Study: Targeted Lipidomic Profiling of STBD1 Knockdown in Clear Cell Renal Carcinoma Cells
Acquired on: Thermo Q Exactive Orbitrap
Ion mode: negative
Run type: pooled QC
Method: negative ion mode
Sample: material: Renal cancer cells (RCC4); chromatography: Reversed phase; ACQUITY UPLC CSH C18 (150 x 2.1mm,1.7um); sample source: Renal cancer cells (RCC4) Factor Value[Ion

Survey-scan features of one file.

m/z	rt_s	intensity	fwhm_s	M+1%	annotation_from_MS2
812.5449	536	7.9e5	11	47
564.5035	536	6.8e5	8	-
689.5165	536	6.0e5	8	39
609.4595	536	2.2e5	8	37
746.5791	537	5.4e6	6	43	C41H80NO10-
772.5290	537	2.3e6	8	56	C45H75NO7P-
736.5504	537	1.3e6	9	51	C39H79NO9P-
568.4941	537	7.8e5	6	34
814.5644	537	4.4e5	6	-
934.5820	537	2.7e5	18	36
700.5729	537	2.3e5	6	-
740.5241	539	2.3e6	10	47	PE 36:3, C41H76NO8P [M-H]-
854.5920	539	1.1e6	13	49	PC 38:4, C46H84NO8P [M+HCOO]-
913.5817	539	1.1e6	6	49	PI 40:4, C49H87O13P [M-H]-
840.5163	539	2.7e5	10	-	C46H76NNaO9P-
808.5116	539	2.4e5	10	43
887.5660	541	2.5e6	6	50
955.5530	541	2.1e5	6	59
816.5768	542	1.6e6	13	48	PC 35:2, C43H82NO8P [M+HCOO]-
598.5056	542	3.6e5	6	40	C35H68NO6-
734.5118	542	2.9e5	8	47
764.5237	544	4.5e6	8	48	PE 38:5, C43H76NO8P [M-H]-
832.5117	544	5.5e5	8	60	C44H76NNaO10P-
884.5641	544	2.1e5	11	59
837.5499	545	8.6e5	7	46	PI 34:0, C43H83O13P [M-H]-
939.5976	545	4.2e5	8	51	PI 42:5, C51H89O13P [M-H]-
875.5664	545	2.4e5	7	63	PI 37:2, C46H85O13P [M-H]-
758.5793	547	6.7e5	6	47	C42H80NO10-
709.5522	549	3.3e6	8	42
812.5814	549	8.7e5	11	50	C44H82NO7P [M+HCOO]-
777.5403	549	4.5e5	7	47
774.5448	549	3.6e5	6	-
762.5657	550	1.0e6	20	46	C41H81NO9P-
838.5968	550	6.9e5	10	48	C46H84NO7P [M+HCOO]-
708.5467	550	2.1e5	6	-
863.5658	552	1.4e7	8	49
931.5532	552	9.4e5	8	53	C46H85NaO15P-
672.4978	552	9.2e5	10	39
702.5084	552	3.4e5	10	43
999.5401	552	2.9e5	8	45
722.5133	554	1.6e7	8	45	C41H73NO7P-
790.5012	554	1.5e6	10	54	C42H74NNaO9P-
858.4882	554	4.5e5	10	54
473.2828	554	2.1e5	16	27
766.5393	555	8.9e5	10	54
878.5920	555	7.0e5	10	62	C49H85NO10P-
901.5814	555	6.0e5	6	46	PI 39:3, C48H87O13P [M-H]-
842.5918	555	2.3e5	18	75
752.5224	555	2.3e5	6	43	PE 37:4, C42H76NO8P [M-H]-
748.5287	557	9.3e6	10	49	C43H76NO7P [M-H]-
816.5169	557	1.1e6	8	53
884.5040	557	3.9e5	8	50
934.6475	557	3.5e5	6	-	C49H92NO15-
728.5239	559	8.6e5	10	43	C40H76NO8P [M-H]-
775.5976	560	8.0e5	10	52	SM 36:1;O2, C41H83N2O6P [M+HCOO]-
577.5546	560	3.1e5	8	39
889.5815	562	2.0e6	10	52	PI 38:2, C47H87O13P [M-H]-
774.5444	562	1.0e6	8	-
846.5481	562	9.8e5	6	47
880.6072	562	8.7e5	11	52	PC 40:5, C48H86NO8P [M+HCOO]-
788.5806	562	8.7e5	13	49	C42H82NO7P [M+HCOO]-
914.5360	562	3.2e5	6	45
762.5306	562	2.1e5	13	40
778.5607	564	8.0e6	10	44
724.5289	565	2.1e6	10	49	C41H76NO7P [M-H]-
906.6234	565	5.9e5	10	63	PC 42:6, C50H88NO8P [M+HCOO]-
940.5508	565	4.6e5	23	46
698.5131	567	1.5e6	8	41	C39H73NO7P-
803.5704	567	2.6e5	15	-
804.5765	568	6.2e7	10	48
788.5450	568	1.1e7	10	46
872.5637	568	2.4e6	11	48
750.5435	568	2.3e6	10	41	C43H78NO7P [M-H]-
1564.1527	568	1.4e6	8	100
744.5549	568	1.0e6	11	37
794.5474	568	4.7e5	13	53
760.5292	568	4.3e5	6	54	C44H76NO7P [M-H]-
1548.1200	568	3.6e5	8	104
1632.1397	568	3.1e5	10	83
814.5601	568	3.1e5	27	48	PS 38:2, C44H82NO10P [M-H]-
775.5494	570	1.6e6	11	62	PG 36:1, C42H81O10P [M-H]-
804.5141	570	2.6e5	10	46
858.5278	570	2.1e5	6	45
1590.1680	572	5.6e5	11	94
582.5106	573	2.7e7	6	39	C35H68NO5-
572.4817	573	2.4e6	8	34
854.5919	573	1.2e6	10	63	PC 38:4, C46H84NO8P [M+HCOO]-
536.5047	573	6.4e5	8	37
599.5011	573	3.7e5	8	52
650.4981	573	3.6e5	8	-
681.4277	573	2.8e5	8	43
621.5212	573	2.3e5	8	60
830.5921	575	2.3e7	13	51	PC 36:2, C44H84NO8P [M+HCOO]-
838.6216	575	4.1e5	8	57
748.5287	576	6.4e6	8	45	C43H75NO7P-
898.5794	576	1.4e6	16	52
889.5832	576	7.7e5	8	56	PI 38:2, C47H87O13P [M-H]-
880.6075	576	7.1e5	11	51
770.5707	576	3.8e5	13	40
802.5614	576	3.5e5	15	-	PC 34:2, C42H80NO8P [M+HCOO]-
820.5630	576	2.8e5	16	72
1616.1844	576	2.6e5	11	87
774.5442	578	5.2e5	8	-
816.5170	578	3.8e5	10	51
814.5974	578	3.4e5	13	56
690.5083	580	6.6e5	8	39	PE 32:0, C37H74NO8P [M-H]-
617.5826	580	4.7e5	7	31
966.5664	580	3.7e5	15	56
776.5822	580	2.0e5	11	-
877.5815	581	2.4e5	11	49	PI 37:1, C46H87O13P [M-H]-
772.5948	583	2.9e6	6	49	C43H82NO10-
608.5265	583	7.6e5	8	36	C37H70NO5-
762.5683	583	6.1e5	8	-
818.5698	583	4.7e5	8	45	PE 42:6, C47H82NO8P [M-H]-
840.5804	583	2.4e5	6	42
764.5649	583	2.3e5	8	38
724.5290	584	1.8e6	10	46
792.5786	584	2.5e5	7	46	PC 33:0, C41H82NO8P [M+HCOO]-
598.4978	584	2.4e5	7	-
716.5239	586	1.4e7	8	45
784.5116	586	1.3e6	8	47
777.6137	586	3.7e5	8	45	SM 36:0;O2, C41H85N2O6P [M+HCOO]-
852.4989	586	3.5e5	8	44
1464.8946	588	1.6e6	6	80
736.5291	588	6.4e5	8	43
915.5979	588	4.4e5	8	53	PI 40:3, C49H89O13P [M-H]-
686.5131	588	3.6e5	10	47	C38H74NO7P [M-H]-
752.5501	588	2.0e5	10	-
834.5273	589	8.2e5	10	59
902.5143	589	2.9e5	8	40
766.5394	591	1.1e7	8	48
1438.8787	591	5.0e5	6	76
1510.0820	591	3.3e5	8	92
762.5417	591	2.6e5	6	40
742.5398	593	2.9e7	10	46
792.5541	593	2.8e6	6	47	PE 40:5, C45H80NO8P [M-H]-
810.5271	593	2.4e6	11	46
1486.0842	593	4.4e5	8	104
860.5415	593	2.1e5	8	66
1508.0672	593	2.1e5	8	86
1261.8149	594	1.6e6	7	70
878.5145	594	7.2e5	13	45
800.4984	594	2.4e5	13	53
903.5968	596	2.7e5	8	60	PI 39:2, C48H89O13P [M-H]-
946.5016	596	2.4e5	13	53
1235.7995	597	5.7e5	6	64
864.6121	597	3.0e5	11	56
584.5264	599	1.1e7	7	38
574.4976	599	4.0e6	7	39
601.5166	599	1.2e6	8	41
698.5036	599	7.7e5	7	51
762.5673	599	7.6e5	11	46	C41H81NO9P-
652.5138	599	4.5e5	7	43
538.5206	599	2.9e5	7	27
620.4449	599	2.3e5	7	44
623.5372	599	2.0e5	7	56
618.4471	599	2.0e5	7	38
1464.8944	601	2.6e5	6	76
829.7633	601	2.1e5	10	56
774.5448	602	7.8e6	8	52	C45H77NO7P-
842.5321	602	1.0e6	8	54
788.5818	604	1.2e6	13	48
856.6074	604	9.5e5	13	55	PC 38:3, C46H86NO8P [M+HCOO]-
910.5198	604	3.6e5	8	59
818.5926	605	2.1e6	13	48
724.5291	605	7.3e5	10	45
776.7366	605	5.1e5	10	61
766.7078	605	3.8e5	10	64
886.5800	605	3.0e5	13	49
890.7140	605	2.3e5	10	48
882.6232	605	2.1e5	18	50	PC 40:4, C48H88NO8P [M+HCOO]-
866.6283	607	2.1e5	26	61
764.5816	609	3.2e6	11	47
774.6096	609	1.2e6	6	48	C43H84NO10-
844.6078	609	1.0e6	11	51	PC 37:2, C45H86NO8P [M+HCOO]-
586.4977	609	4.5e5	8	34
1466.9101	609	3.7e5	8	78
832.5681	609	3.7e5	13	46
814.5971	609	3.7e5	14	48	C44H84NO7P [M+HCOO]-
891.5973	610	1.1e6	8	49
596.5266	610	1.0e6	8	39
865.5815	610	2.4e5	8	59	PI 36:0, C45H87O13P [M-H]-
584.5264	612	5.3e5	8	39
844.5475	614	4.8e5	10	45	C46H80NNaO9P-
790.5972	615	5.6e6	13	46
858.5841	615	8.3e5	11	47
926.5720	615	3.3e5	10	57
802.5768	615	3.0e5	10	56	C47H82NO7P [M-H]-
1263.8307	615	2.8e5	7	76
674.5132	617	6.3e5	8	43	C37H74NO7P [M-H]-
816.6130	619	1.0e6	23	56	C44H86NO7P [M+HCOO]-
840.6126	619	4.3e5	13	54	C46H86NO7P [M+HCOO]-
836.5429	619	3.2e5	8	50
768.5549	620	2.2e6	10	49	PE 38:3, C43H80NO8P [M-H]-
700.5289	622	1.6e7	8	44	C39H75NO7P-
730.5397	622	1.8e6	10	43	C40H77NO8P-
768.5166	622	1.6e6	12	43	C40H76NNaO9P-
836.5038	622	5.1e5	12	44
750.5445	623	1.3e7	8	49	C43H77NO7P-
818.5325	623	1.3e6	8	45	C44H78NNaO9P-
756.5550	623	6.8e5	10	47
1121.8868	623	6.0e5	6	65
703.5387	623	3.2e5	6	-
776.5602	625	4.4e6	8	51	C45H79NO7P-
886.5194	625	3.9e5	10	51
726.5447	627	3.5e6	10	48	C41H77NO7P-
844.5477	627	5.3e5	8	50
794.5323	627	4.5e5	12	51	C42H78NNaO9P-
917.6127	627	4.1e5	8	45	PI 40:2, C49H91O13P [M-H]-
676.5291	627	3.1e5	8	43	C37H75NO7P-
912.5352	627	2.0e5	10	61
908.6392	631	2.6e5	11	57	PC 42:5, C50H90NO8P [M+HCOO]-
806.5922	633	3.6e6	10	45
702.5441	633	2.9e6	11	42	C39H77NO7P-
874.5793	633	4.5e5	11	62
770.5312	633	3.9e5	11	47
842.5915	633	3.6e5	18	45	PS 40:2, C46H86NO10P [M-H]-
1014.7098	633	2.2e5	8	58
942.5671	633	2.0e5	8	45
728.5590	635	7.4e5	11	39
816.5762	635	6.0e5	16	51	PS 38:1, C44H84NO10P [M-H]-
820.5480	635	3.1e5	8	46
598.5423	635	2.4e5	7	45
752.5600	636	2.4e6	8	50
778.5751	636	1.3e6	8	53	C45H81NO7P-
794.5709	638	5.1e5	8	44	PE 40:4, C45H82NO8P [M-H]-
832.6080	640	1.7e7	13	51
858.6231	640	3.0e6	13	51	PC 38:2, C46H88NO8P [M+HCOO]-
900.5951	640	2.0e6	15	51
968.5821	640	6.4e5	16	54
822.5797	640	4.2e5	15	49
855.6598	640	3.6e5	13	56	SM 42:3;O2, C47H91N2O6P [M+HCOO]-
768.5548	641	6.8e5	10	54	PE 38:3, C43H80NO8P [M-H]-
890.5661	641	2.2e5	15	57
926.6110	643	3.6e5	16	56
1036.5693	643	2.7e5	16	60
820.5865	644	5.6e5	8	51	PE 42:5, C47H84NO8P [M-H]-
610.5419	646	4.3e6	6	42
600.5133	646	1.6e6	6	39
627.5322	646	3.3e5	8	45
802.5752	646	3.3e5	8	47
718.5395	649	1.1e6	8	46	PE 34:0, C39H78NO8P [M-H]-
826.6421	651	6.1e5	6	60	C47H88NO10-
1466.9097	653	1.8e6	8	88
800.6262	653	1.3e6	6	51	C45H86NO10-
790.5978	653	8.6e5	8	53
817.6162	653	4.0e5	6	46
1534.8972	653	2.2e5	6	84
812.5429	654	3.4e6	11	48
752.5600	654	1.6e6	11	55	C43H80NO7P [M-H]-
744.5555	656	3.2e7	10	46
770.5708	656	2.5e6	10	49
1490.1163	656	5.5e5	7	95
1512.0979	656	2.5e5	10	109
473.2829	656	2.4e5	13	-
829.5327	656	2.3e5	10	43
880.5303	657	9.5e5	13	48
714.5449	657	7.9e5	10	43	C40H78NO7P [M-H]-
802.5147	657	3.5e5	11	55
838.5584	657	2.9e5	16	51	C44H82NNaO10P-
794.5710	657	2.1e5	8	45	PE 40:4, C45H82NO8P [M-H]-
1263.8307	659	2.1e6	7	76
852.6576	659	1.1e6	8	53	C49H90NO10-
842.6284	659	7.4e5	7	58
948.5175	659	3.9e5	15	55
1331.8182	659	3.6e5	7	62
869.6483	659	2.1e5	7	52
826.6423	662	3.8e5	7	52	C47H88NO10-
676.5567	666	4.1e5	8	40
612.5579	670	1.5e6	7	44
602.5294	670	9.5e5	7	36
629.5482	670	3.8e5	8	38
726.5364	670	2.3e5	7	53
1178.7788	672	2.3e6	8	67	C61H112NO20-
1246.7660	672	6.1e5	8	66
1168.7502	672	4.1e5	8	72
778.5757	672	4.0e5	20	46	C45H82NO7P [M-H]-
688.5892	672	2.1e5	8	41
752.5607	674	5.5e5	8	48	C43H80NO7P [M-H]-
816.6133	674	3.9e5	17	49	C44H86NO7P [M+HCOO]-
1468.9265	674	2.9e5	8	81
1152.7633	675	6.5e5	7	66	C59H110NO20-
828.6582	675	4.7e5	7	57
802.6425	677	7.4e5	7	54	C45H88NO10-
1265.8470	677	2.9e5	8	73
804.5927	679	1.2e6	8	57	C47H83NO7P-
872.5791	679	2.6e5	8	57
792.6132	682	1.1e6	18	45
840.6579	684	7.8e5	8	54	C48H90NO10-
830.6293	684	3.3e5	7	45
872.6834	685	4.0e5	7	59
1178.7787	685	3.0e5	8	-
886.6161	685	2.8e5	18	49
818.6287	687	1.6e6	16	49
702.5449	687	7.7e5	10	39	C39H78NO7P [M-H]-
814.6422	687	2.2e5	6	44
754.5761	689	4.0e5	21	47	C43H82NO7P [M-H]-
758.5713	689	3.0e5	11	45	PE 37:1, C42H82NO8P [M-H]-
728.5605	690	9.6e6	10	44	C41H79NO7P-
1016.7256	690	4.4e6	6	63	C55H102NO15-
1084.7125	690	1.0e6	6	61
1006.6969	690	8.9e5	6	60
806.6083	690	4.1e5	8	53
970.7199	690	3.7e5	6	60
932.5225	690	3.3e5	11	49
1152.7005	690	2.5e5	8	64
786.5195	690	2.0e5	11	46
796.5482	692	1.4e6	11	46
864.5352	692	6.0e5	11	50
990.7100	693	1.5e6	6	59
1058.6976	693	3.6e5	6	57
980.6816	693	2.6e5	8	57
657.5127	695	5.4e5	8	36
704.5605	697	6.6e5	10	42	C39H79NO7P-
1180.7942	697	4.7e5	7	71
857.6760	698	2.7e6	11	53	SM 42:2;O2, C47H93N2O6P [M+HCOO]-
925.6635	698	5.4e5	11	57
870.6237	698	2.5e5	14	57	PS 42:2, C48H90NO10P [M-H]-
993.6508	698	2.4e5	11	58
730.5760	701	2.4e6	10	44	C41H81NO7P-
831.6608	701	8.9e5	11	48
844.6082	701	6.5e5	15	57	PS 40:1, C46H88NO10P [M-H]-
798.5636	701	4.5e5	10	46
683.5282	701	3.8e5	8	36
834.6234	703	3.0e5	15	51	PC 36:0, C44H88NO8P [M+HCOO]-
860.6393	706	6.1e5	16	53	PC 38:1, C46H90NO8P [M+HCOO]-
886.6551	708	3.4e5	19	54	PC 40:2, C48H92NO8P [M+HCOO]-
842.6735	708	2.4e5	6	47	C48H92NO10-
1018.7416	713	9.4e5	6	59	C55H104NO15-
726.6259	713	5.2e5	6	46	C43H84NO7-
716.5969	713	3.2e5	6	50
1086.7289	713	2.8e5	6	61
664.5892	714	9.5e5	7	42
655.5637	714	5.2e5	8	-
654.5604	714	4.8e5	8	-
854.6733	716	1.8e7	6	54	C49H92NO10-
844.6442	716	4.9e6	6	57
922.6605	716	3.3e6	6	56
871.6633	716	1.6e6	6	57
638.5735	716	1.4e6	6	46
968.6501	716	9.6e5	6	68
990.6478	716	7.4e5	6	57
628.5445	716	6.5e5	8	41
808.6674	716	4.8e5	6	57
992.7259	716	4.3e5	8	63
912.6320	716	3.8e5	6	56
888.5929	716	3.0e5	6	60
752.5507	716	2.1e5	8	70
893.6839	716	2.0e5	6	59
828.6578	719	1.0e7	7	52
818.6290	719	3.1e6	8	56
896.6450	719	1.6e6	7	55
798.6026	719	8.7e5	15	50
942.6342	719	6.0e5	7	72
964.6322	719	3.7e5	7	54
782.6519	719	3.4e5	7	39
886.6157	719	2.2e5	8	46
862.5780	719	2.0e5	7	-
690.6048	721	2.7e6	8	46	C43H80NO5-
772.5868	721	1.1e6	13	48	PE 38:1, C43H84NO8P [M-H]-
707.5949	721	6.7e5	8	42
804.5818	721	5.8e5	8	58
758.5924	721	2.1e5	8	39
680.5759	723	1.6e6	8	57
859.6917	724	9.4e5	11	56	SM 42:1;O2, C47H95N2O6P [M+HCOO]-
664.5893	724	9.3e5	7	41	C41H78NO5-
654.5605	724	6.5e5	7	-
1004.7262	724	2.7e5	8	56
656.5577	724	2.3e5	7	35
927.6792	724	2.1e5	11	63
833.6769	727	2.3e5	11	48	SM 40:0;O2, C45H93N2O6P [M+HCOO]-
666.6051	737	3.0e5	8	51	C41H80NO5-
856.6890	739	7.1e6	7	56	C49H94NO10-
1180.7943	739	2.8e6	7	68
846.6598	739	2.8e6	7	59
924.6766	739	1.4e6	7	57
873.6790	739	1.0e6	7	56
1248.7815	739	7.9e5	7	70
970.6659	739	6.5e5	7	72
640.5892	739	5.9e5	7	44
1170.7659	739	4.2e5	7	63
630.5603	739	3.4e5	7	39
657.5796	739	2.9e5	7	38
1316.7693	739	2.7e5	8	71
992.6635	739	2.7e5	7	60
810.6832	739	2.4e5	7	35
892.6080	739	2.2e5	7	41
830.6737	742	3.9e6	6	52	C47H92NO10-
820.6449	742	1.8e6	6	51
898.6611	742	8.2e5	6	54
944.6504	742	3.4e5	8	69
710.6320	744	4.1e5	8	47	C43H84NO6-
700.6024	744	3.1e5	6	61
678.6052	745	7.6e5	8	45	C42H80NO5-
668.5765	745	6.6e5	8	50
695.5955	745	2.8e5	8	39
740.6422	745	2.7e5	10	46
730.6131	745	2.5e5	6	45
868.6897	747	5.1e5	6	52	C50H94NO10-
858.6606	747	2.5e5	6	-
